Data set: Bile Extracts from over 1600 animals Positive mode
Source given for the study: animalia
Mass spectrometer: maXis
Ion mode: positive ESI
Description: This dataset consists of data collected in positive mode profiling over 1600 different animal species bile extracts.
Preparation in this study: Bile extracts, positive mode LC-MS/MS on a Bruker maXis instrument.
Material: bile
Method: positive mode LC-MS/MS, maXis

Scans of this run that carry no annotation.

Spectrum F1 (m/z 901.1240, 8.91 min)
[146.986, 4]
[167.059, 9]
[184.077, 8]
[224.065, 5]
[226.942, 6]
[239.090, 5]
[255.090, 4]
[299.042, 4]
[299.073, 4]
[302.022, 4]
[532.464, 10]
[533.415, 4]
[533.462, 4]
[535.977, 4]
[536.973, 5]
[624.008, 4]
[647.508, 4]
[695.498, 5]
[717.423, 4]
[717.497, 16]
[718.488, 8]
[841.489, 4]
[841.515, 6]
[898.659, 7]
[898.706, 7]
[899.492, 4]
[899.598, 12]
[901.121, 100]

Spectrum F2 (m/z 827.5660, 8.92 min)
[137.136, 5]
[146.987, 10]
[147.987, 5]
[158.971, 5]
[159.095, 5]
[177.012, 4]
[177.166, 6]
[184.075, 40]
[198.095, 5]
[214.045, 5]
[222.029, 4]
[252.876, 7]
[262.160, 5]
[305.986, 6]
[338.266, 4]
[411.328, 5]
[589.401, 4]
[643.469, 13]
[644.472, 8]
[683.537, 6]
[684.543, 4]
[701.497, 6]
[741.505, 4]
[765.519, 5]
[823.650, 4]
[824.573, 5]
[825.607, 9]
[827.566, 100]

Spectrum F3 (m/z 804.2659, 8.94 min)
[158.968, 28]
[167.058, 11]
[184.029, 5]
[184.075, 100]
[200.957, 6]
[211.025, 7]
[226.956, 63]
[285.044, 21]
[286.039, 13]
[299.068, 5]
[359.058, 41]
[360.051, 18]
[361.062, 7]
[467.103, 43]
[468.033, 5]
[468.101, 29]
[469.095, 10]
[470.097, 7]
[532.468, 14]
[533.475, 5]
[541.122, 70]
[542.115, 39]
[543.067, 7]
[543.120, 22]
[544.127, 8]
[800.662, 6]
[801.565, 10]
[802.630, 5]

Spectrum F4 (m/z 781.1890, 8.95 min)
[167.059, 1]
[184.077, 3]
[223.066, 3]
[224.066, 1]
[225.051, 1]
[285.006, 2]
[286.011, 1]
[287.011, 1]
[299.063, 4]
[300.062, 2]
[301.061, 2]
[355.070, 4]
[356.068, 4]
[357.067, 3]
[358.066, 1]
[359.024, 2]
[360.029, 2]
[361.029, 2]
[362.024, 1]
[371.100, 1]
[372.101, 1]
[373.093, 1]
[374.077, 1]
[430.086, 1]
[431.078, 1]
[778.554, 1]
[779.556, 1]
[781.189, 100]

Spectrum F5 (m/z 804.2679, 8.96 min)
[146.985, 7]
[158.969, 26]
[176.072, 5]
[184.075, 100]
[185.078, 5]
[226.955, 34]
[263.163, 5]
[270.972, 7]
[285.012, 5]
[285.041, 12]
[294.936, 5]
[359.057, 18]
[360.060, 7]
[361.052, 5]
[467.106, 28]
[468.075, 11]
[469.096, 7]
[532.463, 7]
[541.112, 31]
[542.125, 17]
[543.121, 6]
[615.157, 5]
[618.462, 5]
[800.528, 7]
[801.548, 13]
[801.625, 13]
[802.531, 7]
[802.622, 8]

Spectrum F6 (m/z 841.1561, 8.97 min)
[168.054, 2]
[184.076, 14]
[223.066, 2]
[225.034, 2]
[226.953, 8]
[241.097, 3]
[299.061, 7]
[356.064, 2]
[361.031, 4]
[362.932, 3]
[375.100, 2]
[419.006, 3]
[419.982, 3]
[420.993, 3]
[476.992, 4]
[654.600, 3]
[655.611, 3]
[659.495, 3]
[781.194, 5]
[782.209, 2]
[837.567, 3]
[837.625, 4]
[838.518, 2]
[838.609, 3]
[839.500, 3]
[839.556, 4]
[839.620, 5]
[841.155, 100]

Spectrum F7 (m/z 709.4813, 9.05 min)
[135.009, 11]
[151.109, 8]
[158.950, 9]
[159.092, 7]
[184.074, 12]
[185.077, 8]
[200.959, 21]
[226.939, 7]
[226.958, 10]
[283.259, 7]
[293.177, 7]
[495.257, 7]
[528.484, 17]
[529.431, 9]
[576.367, 7]
[576.444, 9]
[576.518, 20]
[577.489, 7]
[594.277, 8]
[652.438, 7]
[652.475, 8]
[654.508, 7]
[706.490, 19]
[706.564, 10]
[707.105, 9]
[707.170, 15]
[707.501, 31]
[709.488, 100]

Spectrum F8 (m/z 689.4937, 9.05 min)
[104.111, 5]
[135.011, 7]
[171.121, 5]
[184.035, 10]
[184.078, 100]
[185.084, 6]
[211.065, 4]
[226.944, 6]
[264.268, 4]
[279.164, 6]
[337.206, 4]
[349.157, 6]
[349.212, 6]
[350.209, 5]
[377.234, 5]
[433.259, 5]
[433.338, 5]
[489.332, 4]
[587.476, 5]
[589.451, 6]
[618.508, 5]
[686.438, 5]
[686.494, 15]
[686.664, 5]
[687.233, 5]
[687.368, 10]
[687.498, 30]
[689.491, 56]

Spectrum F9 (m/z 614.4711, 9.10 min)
[149.036, 3]
[189.135, 3]
[200.955, 4]
[216.922, 4]
[226.885, 3]
[226.958, 4]
[300.274, 3]
[337.271, 3]
[337.741, 3]
[546.486, 100]
[547.366, 4]
[547.484, 36]
[548.488, 6]
[611.486, 5]
[612.436, 6]

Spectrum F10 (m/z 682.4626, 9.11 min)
[183.054, 4]
[184.073, 4]
[216.933, 5]
[223.066, 10]
[224.068, 5]
[225.033, 7]
[226.962, 7]
[281.025, 6]
[291.888, 4]
[298.209, 5]
[299.058, 22]
[355.047, 6]
[355.206, 5]
[370.270, 6]
[377.115, 5]
[546.360, 6]
[546.481, 100]
[547.480, 36]
[548.486, 17]
[549.471, 4]
[551.350, 5]
[577.450, 5]
[597.502, 6]
[679.440, 10]
[679.498, 21]
[680.500, 15]
[680.580, 6]
[682.466, 5]

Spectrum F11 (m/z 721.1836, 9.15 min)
[169.055, 7]
[184.059, 5]
[184.087, 5]
[185.094, 5]
[200.947, 12]
[225.056, 6]
[237.080, 18]
[244.976, 6]
[283.288, 6]
[299.067, 9]
[300.072, 5]
[339.266, 5]
[357.058, 8]
[359.037, 11]
[377.296, 8]
[430.073, 7]
[432.094, 6]
[498.279, 6]
[653.487, 5]
[655.488, 6]
[666.485, 11]
[683.553, 6]
[717.489, 8]
[717.558, 10]
[718.547, 11]
[719.504, 21]
[719.559, 20]
[721.185, 100]

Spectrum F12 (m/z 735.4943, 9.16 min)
[119.092, 6]
[123.078, 5]
[135.011, 7]
[184.075, 24]
[200.956, 9]
[226.867, 5]
[226.941, 16]
[270.986, 5]
[351.236, 8]
[361.274, 6]
[369.210, 9]
[385.274, 7]
[407.260, 6]
[463.286, 5]
[580.571, 6]
[616.494, 6]
[631.489, 6]
[731.516, 14]
[732.251, 12]
[732.530, 22]
[732.602, 10]
[733.259, 7]
[733.392, 12]
[733.441, 12]
[733.483, 13]
[733.537, 28]
[733.596, 14]
[735.493, 100]

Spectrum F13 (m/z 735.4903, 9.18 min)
[105.073, 3]
[119.088, 2]
[159.116, 3]
[162.910, 3]
[184.074, 23]
[195.098, 2]
[199.154, 2]
[226.954, 2]
[351.227, 13]
[352.233, 4]
[385.270, 9]
[386.273, 5]
[407.177, 3]
[407.259, 12]
[408.238, 4]
[408.269, 4]
[419.313, 3]
[425.232, 2]
[597.413, 2]
[731.581, 4]
[732.258, 5]
[732.488, 3]
[732.527, 6]
[733.256, 5]
[733.387, 2]
[733.514, 7]
[733.559, 8]
[735.493, 100]

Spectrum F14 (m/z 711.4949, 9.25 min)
[114.072, 2]
[135.005, 4]
[143.100, 2]
[145.103, 2]
[157.095, 2]
[159.115, 2]
[173.143, 2]
[184.067, 6]
[184.897, 2]
[216.931, 2]
[235.158, 2]
[237.158, 2]
[302.195, 2]
[351.208, 3]
[362.268, 3]
[385.273, 4]
[389.346, 2]
[405.240, 2]
[407.225, 2]
[424.304, 2]
[590.412, 2]
[613.481, 2]
[641.485, 2]
[708.159, 3]
[708.493, 6]
[709.183, 3]
[709.519, 11]
[711.494, 100]

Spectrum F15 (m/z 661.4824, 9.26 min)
[141.097, 4]
[165.052, 5]
[170.125, 4]
[195.105, 7]
[209.130, 4]
[213.074, 4]
[225.075, 5]
[265.095, 4]
[270.225, 4]
[275.289, 5]
[295.087, 6]
[295.135, 6]
[349.269, 4]
[351.221, 7]
[407.278, 5]
[445.398, 4]
[547.430, 5]
[563.460, 4]
[599.469, 5]
[601.480, 6]
[631.536, 7]
[657.546, 6]
[658.485, 16]
[658.533, 24]
[658.593, 5]
[659.370, 4]
[659.520, 71]
[661.479, 100]

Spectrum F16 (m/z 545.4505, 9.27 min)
[130.077, 8]
[209.057, 8]
[214.226, 6]
[216.921, 6]
[226.964, 7]
[270.927, 6]
[270.965, 6]
[277.038, 6]
[349.172, 6]
[363.022, 6]
[429.340, 8]
[475.358, 13]
[501.421, 7]
[502.462, 9]
[515.363, 7]
[541.133, 6]
[542.117, 9]
[543.117, 15]
[543.428, 37]
[543.483, 23]
[545.454, 100]

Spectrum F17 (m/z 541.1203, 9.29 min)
[119.097, 1]
[135.008, 1]
[149.098, 2]
[167.054, 2]
[169.062, 1]
[189.129, 2]
[200.958, 1]
[203.150, 1]
[239.098, 1]
[252.250, 1]
[256.272, 1]
[264.269, 4]
[281.053, 1]
[283.061, 2]
[284.282, 1]
[299.027, 1]
[299.063, 2]
[300.063, 3]
[300.984, 1]
[301.056, 6]
[302.048, 1]
[361.026, 1]
[414.384, 1]
[417.031, 2]
[538.452, 1]
[539.314, 1]
[539.386, 1]
[541.119, 100]

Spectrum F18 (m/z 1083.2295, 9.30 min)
[226.022, 3]
[226.952, 16]
[285.041, 3]
[336.926, 3]
[359.021, 5]
[359.059, 4]
[360.036, 4]
[361.018, 4]
[361.049, 3]
[376.079, 3]
[416.040, 4]
[430.917, 4]
[433.067, 8]
[434.038, 3]
[455.038, 3]
[467.103, 6]
[468.110, 4]
[541.114, 12]
[542.128, 8]
[543.118, 6]
[548.458, 3]
[757.077, 3]
[899.135, 4]
[1080.559, 3]
[1080.938, 6]
[1081.012, 5]
[1081.223, 88]
[1083.229, 100]

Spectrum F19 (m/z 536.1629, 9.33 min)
[149.048, 11]
[150.053, 5]
[167.058, 36]
[168.040, 5]
[168.059, 5]
[223.061, 8]
[225.044, 11]
[239.094, 14]
[240.097, 6]
[264.269, 28]
[281.051, 12]
[282.058, 4]
[283.028, 4]
[284.030, 4]
[299.060, 100]
[300.059, 23]
[301.058, 11]
[344.913, 4]
[344.976, 16]
[345.974, 6]
[346.967, 4]
[355.064, 4]
[359.018, 7]
[415.015, 10]
[415.039, 9]
[416.025, 5]
[417.029, 6]
[533.414, 9]

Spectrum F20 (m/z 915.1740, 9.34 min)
[167.057, 2]
[223.044, 1]
[223.063, 2]
[225.041, 1]
[226.949, 3]
[285.996, 1]
[299.067, 3]
[300.062, 2]
[355.062, 3]
[356.050, 2]
[356.078, 3]
[358.078, 1]
[359.029, 2]
[360.031, 2]
[415.038, 2]
[416.047, 1]
[417.017, 1]
[418.993, 2]
[431.075, 2]
[474.997, 3]
[477.004, 3]
[855.206, 1]
[911.582, 3]
[911.638, 2]
[912.716, 2]
[913.575, 3]
[913.629, 2]
[915.175, 100]

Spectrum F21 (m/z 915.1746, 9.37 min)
[223.063, 4]
[224.066, 5]
[226.948, 3]
[282.047, 3]
[283.158, 3]
[295.115, 4]
[299.052, 3]
[300.066, 4]
[301.062, 3]
[344.979, 4]
[355.070, 4]
[356.065, 3]
[356.093, 3]
[359.022, 3]
[417.016, 4]
[418.986, 3]
[419.973, 4]
[477.009, 4]
[829.621, 3]
[855.228, 3]
[857.175, 3]
[911.615, 3]
[911.691, 4]
[912.624, 3]
[912.696, 3]
[912.766, 3]
[913.627, 6]
[915.173, 100]

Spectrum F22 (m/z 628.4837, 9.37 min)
[560.498, 100]
[561.379, 3]
[561.499, 42]
[562.499, 8]
[625.490, 2]

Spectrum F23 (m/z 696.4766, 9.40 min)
[135.010, 3]
[311.251, 2]
[437.187, 2]
[499.367, 3]
[560.372, 3]
[560.497, 100]
[561.509, 33]
[562.452, 5]
[562.511, 10]
[563.502, 2]
[591.453, 2]
[693.498, 4]
[693.545, 3]
[694.451, 3]
[694.494, 5]
[694.555, 3]

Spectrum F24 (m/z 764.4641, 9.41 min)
[158.968, 100]
[184.072, 15]
[209.071, 6]
[209.117, 7]
[223.102, 9]
[226.950, 50]
[245.109, 6]
[320.161, 6]
[337.201, 6]
[406.342, 6]
[477.317, 7]
[489.378, 8]
[560.450, 7]
[560.502, 36]
[561.433, 6]
[561.496, 10]
[623.494, 7]
[637.457, 11]
[637.492, 8]
[760.488, 6]
[760.584, 9]
[761.462, 6]
[761.512, 16]
[761.547, 19]
[761.601, 12]
[762.416, 7]
[762.538, 13]
[762.598, 17]

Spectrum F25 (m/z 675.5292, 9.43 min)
[135.004, 7]
[158.969, 8]
[200.950, 13]
[226.958, 6]
[238.192, 5]
[240.099, 5]
[251.082, 5]
[265.152, 6]
[281.108, 5]
[309.108, 5]
[351.259, 6]
[405.272, 5]
[449.253, 5]
[449.290, 5]
[503.414, 6]
[547.460, 5]
[560.482, 5]
[587.529, 5]
[611.472, 5]
[615.562, 6]
[657.525, 8]
[671.543, 5]
[672.488, 12]
[672.565, 11]
[672.615, 12]
[673.371, 5]
[673.533, 60]
[675.536, 100]

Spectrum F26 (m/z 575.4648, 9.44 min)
[121.071, 6]
[198.093, 6]
[235.135, 7]
[307.275, 6]
[518.690, 5]
[572.452, 8]
[572.529, 6]
[572.569, 6]
[573.483, 67]
[575.464, 100]

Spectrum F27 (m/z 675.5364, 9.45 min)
[96.090, 6]
[132.992, 6]
[147.120, 8]
[200.954, 14]
[221.121, 6]
[243.205, 6]
[293.301, 7]
[305.174, 6]
[307.139, 6]
[336.926, 8]
[389.230, 7]
[449.300, 7]
[473.380, 8]
[474.352, 10]
[516.412, 10]
[534.370, 6]
[560.514, 6]
[561.287, 9]
[574.446, 6]
[613.589, 6]
[644.490, 6]
[645.375, 6]
[672.525, 9]
[672.560, 11]
[672.643, 12]
[673.523, 66]
[673.641, 9]
[675.534, 100]

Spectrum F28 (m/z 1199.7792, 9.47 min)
[219.161, 1]
[226.955, 4]
[430.916, 2]
[437.851, 1]
[533.451, 2]
[588.428, 1]
[675.308, 1]
[675.350, 2]
[676.367, 1]
[724.173, 1]
[731.288, 2]
[732.420, 3]
[733.531, 1]
[785.356, 2]
[1194.851, 1]
[1197.721, 4]
[1199.779, 100]

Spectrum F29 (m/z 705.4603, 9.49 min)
[95.075, 6]
[158.948, 6]
[158.974, 7]
[184.026, 9]
[184.074, 100]
[185.059, 6]
[185.087, 10]
[200.939, 6]
[201.100, 6]
[207.133, 6]
[226.953, 12]
[295.120, 6]
[297.145, 9]
[367.230, 5]
[402.295, 6]
[405.280, 5]
[573.466, 5]
[602.486, 5]
[637.375, 6]
[637.484, 70]
[638.480, 31]
[639.460, 13]
[640.484, 6]
[701.538, 7]
[702.528, 15]
[703.386, 8]
[703.543, 31]
[703.653, 6]

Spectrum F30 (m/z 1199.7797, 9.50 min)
[200.957, 5]
[216.933, 4]
[226.954, 18]
[362.923, 7]
[430.871, 4]
[474.918, 4]
[638.475, 4]
[663.511, 5]
[725.550, 5]
[731.390, 4]
[901.650, 4]
[1197.763, 5]
[1199.782, 100]

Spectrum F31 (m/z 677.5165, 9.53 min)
[135.007, 7]
[158.965, 6]
[184.065, 7]
[184.083, 7]
[200.956, 17]
[265.143, 7]
[270.977, 8]
[282.257, 5]
[308.135, 4]
[309.138, 4]
[343.222, 6]
[449.322, 4]
[541.368, 5]
[541.412, 5]
[560.503, 5]
[561.307, 5]
[606.481, 7]
[606.532, 6]
[611.482, 5]
[613.498, 15]
[645.464, 6]
[674.457, 7]
[674.511, 16]
[674.557, 15]
[675.291, 4]
[675.341, 5]
[675.530, 80]
[677.508, 100]

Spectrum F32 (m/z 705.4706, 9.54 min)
[125.128, 4]
[158.977, 5]
[184.031, 12]
[184.075, 100]
[185.075, 5]
[200.954, 6]
[226.915, 4]
[226.950, 27]
[247.150, 4]
[347.191, 4]
[519.363, 4]
[600.516, 6]
[637.471, 47]
[638.389, 4]
[638.490, 16]
[639.459, 8]
[639.509, 9]
[640.490, 6]
[646.386, 4]
[647.511, 5]
[657.526, 4]
[687.561, 4]
[701.567, 5]
[701.614, 7]
[702.551, 8]
[703.536, 26]
[703.593, 9]
[705.477, 6]

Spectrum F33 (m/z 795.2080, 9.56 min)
[146.990, 6]
[184.077, 10]
[226.959, 7]
[237.082, 21]
[238.084, 7]
[299.070, 9]
[300.058, 8]
[355.060, 8]
[356.075, 8]
[358.068, 9]
[359.028, 8]
[361.027, 7]
[432.069, 9]
[525.449, 6]
[542.477, 11]
[659.509, 8]
[663.498, 26]
[666.439, 8]
[666.486, 16]
[667.500, 8]
[725.481, 6]
[725.565, 9]
[791.632, 7]
[792.532, 8]
[792.567, 10]
[792.665, 8]
[793.558, 12]
[795.205, 100]

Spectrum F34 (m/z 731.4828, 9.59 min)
[135.007, 4]
[226.946, 6]
[347.211, 2]
[351.193, 2]
[363.182, 2]
[363.250, 2]
[381.229, 2]
[421.238, 3]
[477.303, 2]
[489.402, 2]
[593.257, 4]
[613.441, 2]
[661.541, 2]
[663.299, 3]
[663.355, 5]
[663.493, 100]
[664.362, 3]
[664.494, 39]
[665.407, 3]
[665.508, 12]
[727.559, 3]
[727.598, 4]
[728.620, 4]
[729.459, 3]
[729.561, 6]

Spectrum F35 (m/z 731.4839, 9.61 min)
[97.055, 3]
[158.963, 3]
[195.066, 3]
[211.072, 4]
[221.238, 3]
[226.956, 7]
[313.274, 5]
[323.168, 3]
[333.230, 3]
[351.223, 4]
[377.273, 3]
[407.251, 4]
[481.296, 3]
[562.505, 3]
[613.484, 3]
[663.371, 12]
[663.495, 100]
[664.362, 5]
[664.406, 6]
[664.501, 37]
[665.493, 15]
[666.540, 3]
[728.530, 3]
[728.598, 4]
[729.399, 3]
[729.438, 4]
[729.539, 12]
[731.489, 6]

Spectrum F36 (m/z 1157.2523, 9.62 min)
[200.960, 6]
[216.920, 18]
[218.925, 6]
[226.947, 44]
[227.016, 6]
[228.136, 6]
[243.914, 6]
[243.937, 7]
[270.946, 8]
[270.976, 8]
[294.941, 7]
[312.032, 7]
[336.916, 6]
[356.063, 7]
[362.921, 11]
[373.076, 15]
[415.021, 6]
[417.011, 6]
[420.862, 10]
[574.532, 6]
[640.517, 6]
[725.578, 7]
[1155.006, 9]
[1155.126, 20]
[1155.249, 71]
[1157.249, 100]

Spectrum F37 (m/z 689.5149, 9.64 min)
[139.040, 5]
[167.154, 5]
[181.060, 6]
[184.064, 5]
[192.181, 5]
[206.119, 6]
[216.928, 13]
[226.917, 10]
[232.799, 5]
[244.142, 6]
[273.203, 6]
[407.285, 6]
[432.284, 7]
[459.390, 6]
[489.326, 6]
[562.500, 7]
[575.503, 8]
[587.454, 10]
[605.557, 5]
[621.498, 10]
[622.460, 6]
[686.422, 24]
[686.500, 8]
[686.554, 19]
[686.649, 5]
[687.366, 7]
[687.557, 53]
[689.511, 100]

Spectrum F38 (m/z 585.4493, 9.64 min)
[107.975, 11]
[111.087, 5]
[114.064, 5]
[165.097, 5]
[242.912, 5]
[243.952, 6]
[308.291, 5]
[529.396, 10]
[530.393, 6]
[582.571, 5]
[583.429, 10]
[583.473, 8]
[585.450, 100]

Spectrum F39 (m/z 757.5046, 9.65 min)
[158.959, 3]
[159.118, 4]
[169.070, 4]
[184.074, 13]
[200.958, 4]
[216.929, 7]
[225.025, 4]
[226.954, 14]
[299.060, 10]
[349.253, 4]
[352.897, 5]
[355.081, 7]
[356.245, 4]
[533.401, 4]
[621.477, 5]
[640.477, 4]
[686.538, 4]
[687.563, 4]
[689.355, 4]
[689.517, 100]
[690.408, 5]
[690.518, 29]
[691.515, 11]
[712.592, 4]
[754.642, 6]
[755.438, 4]
[755.554, 11]
[755.613, 14]

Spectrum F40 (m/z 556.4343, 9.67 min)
[114.054, 8]
[128.048, 8]
[128.073, 77]
[158.965, 17]
[165.052, 4]
[165.093, 100]
[166.100, 19]
[200.955, 10]
[205.106, 6]
[216.936, 5]
[218.922, 11]
[226.948, 4]
[265.270, 6]
[280.295, 5]
[369.334, 7]
[553.421, 8]
[553.640, 6]
[554.496, 5]

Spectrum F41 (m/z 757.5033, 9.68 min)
[111.109, 5]
[135.012, 6]
[180.076, 7]
[181.051, 5]
[184.072, 6]
[188.084, 5]
[225.073, 6]
[226.956, 6]
[240.107, 5]
[299.060, 6]
[351.233, 10]
[355.069, 7]
[461.330, 6]
[559.475, 9]
[587.457, 5]
[616.498, 5]
[617.472, 11]
[689.367, 9]
[689.431, 16]
[689.514, 100]
[690.426, 12]
[690.525, 52]
[691.468, 5]
[691.522, 27]
[701.560, 7]
[754.587, 6]
[755.546, 30]
[755.606, 12]

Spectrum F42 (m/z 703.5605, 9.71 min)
[128.111, 3]
[146.989, 3]
[158.924, 3]
[184.076, 100]
[185.053, 5]
[185.084, 4]
[200.939, 3]
[226.910, 5]
[226.955, 30]
[297.139, 3]
[335.156, 6]
[362.916, 4]
[377.224, 4]
[421.255, 4]
[449.299, 3]
[564.471, 4]
[569.461, 3]
[639.370, 3]
[639.444, 9]
[639.482, 13]
[640.494, 4]
[700.469, 4]
[700.523, 5]
[701.326, 3]
[701.384, 3]
[701.423, 4]
[701.516, 14]
[701.541, 14]

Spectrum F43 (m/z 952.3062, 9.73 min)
[135.007, 11]
[200.955, 10]
[216.925, 14]
[218.916, 8]
[226.951, 48]
[227.964, 8]
[270.978, 16]
[336.930, 8]
[359.059, 11]
[433.078, 44]
[434.060, 21]
[435.068, 7]
[436.096, 7]
[467.100, 46]
[468.092, 16]
[469.081, 9]
[469.123, 7]
[507.062, 9]
[509.089, 14]
[541.118, 100]
[542.118, 37]
[543.119, 44]
[544.125, 17]
[615.139, 20]
[616.108, 7]
[616.150, 14]
[617.125, 11]
[950.646, 9]

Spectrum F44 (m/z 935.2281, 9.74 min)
[158.966, 4]
[226.954, 10]
[930.228, 5]
[931.029, 4]
[931.230, 79]
[932.023, 4]
[932.228, 100]
[933.228, 63]
[933.619, 2]
[933.678, 2]
[935.234, 12]

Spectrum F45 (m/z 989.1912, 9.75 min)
[111.087, 3]
[135.007, 3]
[158.964, 4]
[185.089, 2]
[216.919, 4]
[224.068, 3]
[225.045, 3]
[226.954, 18]
[241.094, 2]
[299.062, 8]
[300.059, 4]
[355.065, 3]
[359.037, 4]
[371.100, 5]
[415.036, 3]
[416.025, 5]
[417.029, 2]
[476.969, 2]
[713.494, 3]
[715.515, 3]
[786.596, 3]
[857.607, 3]
[929.232, 3]
[984.748, 3]
[985.749, 3]
[986.677, 3]
[987.659, 4]
[989.201, 100]

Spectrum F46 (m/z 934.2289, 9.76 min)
[158.970, 6]
[226.956, 13]
[866.677, 3]
[930.231, 39]
[930.963, 2]
[931.040, 5]
[931.225, 100]
[931.636, 3]
[932.017, 4]
[932.236, 73]
[932.646, 2]
[934.226, 22]

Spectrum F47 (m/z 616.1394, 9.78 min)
[149.049, 6]
[167.059, 19]
[168.061, 9]
[169.057, 11]
[225.046, 9]
[239.095, 28]
[240.100, 16]
[241.095, 20]
[242.094, 9]
[285.008, 19]
[286.005, 10]
[287.009, 30]
[288.008, 13]
[299.061, 17]
[300.059, 19]
[301.057, 27]
[302.064, 14]
[303.020, 8]
[303.056, 7]
[355.070, 11]
[356.070, 21]
[357.063, 36]
[358.066, 32]
[359.067, 15]
[420.994, 13]
[421.993, 14]
[613.472, 7]
[616.141, 100]

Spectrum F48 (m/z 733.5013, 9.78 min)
[158.966, 5]
[179.071, 5]
[184.074, 9]
[211.060, 5]
[216.927, 5]
[223.097, 7]
[226.957, 16]
[270.978, 7]
[311.228, 6]
[390.281, 5]
[419.269, 5]
[551.501, 5]
[632.496, 10]
[634.489, 5]
[657.493, 5]
[663.489, 14]
[665.325, 7]
[665.379, 7]
[665.435, 30]
[665.513, 100]
[666.514, 43]
[667.521, 7]
[729.556, 5]
[730.526, 8]
[730.603, 7]
[731.439, 5]
[731.548, 29]
[731.581, 27]

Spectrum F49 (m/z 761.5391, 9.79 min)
[133.104, 9]
[139.040, 10]
[184.075, 19]
[216.922, 8]
[226.945, 9]
[433.247, 8]
[433.298, 16]
[505.284, 15]
[506.305, 8]
[623.522, 10]
[624.517, 15]
[645.467, 11]
[646.494, 10]
[689.509, 7]
[691.434, 12]
[691.484, 12]
[691.528, 33]
[692.541, 18]
[693.538, 7]
[701.526, 7]
[757.562, 11]
[757.631, 6]
[758.550, 15]
[758.620, 8]
[759.508, 10]
[759.573, 18]
[759.614, 25]
[761.538, 100]

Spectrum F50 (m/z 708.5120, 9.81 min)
[184.070, 6]
[226.952, 6]
[383.136, 6]
[439.199, 12]
[440.213, 8]
[495.176, 13]
[495.264, 95]
[496.220, 9]
[496.269, 28]
[497.268, 8]
[551.232, 8]
[551.325, 100]
[552.323, 41]
[553.335, 12]
[607.386, 78]
[608.390, 37]
[609.400, 13]
[639.405, 6]
[639.496, 67]
[640.500, 22]
[641.491, 7]
[663.449, 53]
[664.466, 30]
[665.458, 7]
[705.544, 26]
[706.488, 7]
[706.555, 20]
[708.517, 13]

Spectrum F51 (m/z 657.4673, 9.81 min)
[137.053, 3]
[274.883, 3]
[300.012, 4]
[327.241, 3]
[419.278, 3]
[513.413, 4]
[519.435, 3]
[587.401, 4]
[587.504, 3]
[588.413, 3]
[588.514, 4]
[589.323, 6]
[589.477, 100]
[590.479, 41]
[591.451, 6]
[591.480, 8]
[593.274, 5]
[654.425, 4]
[654.545, 4]
[655.431, 4]
[655.540, 10]
[657.461, 5]
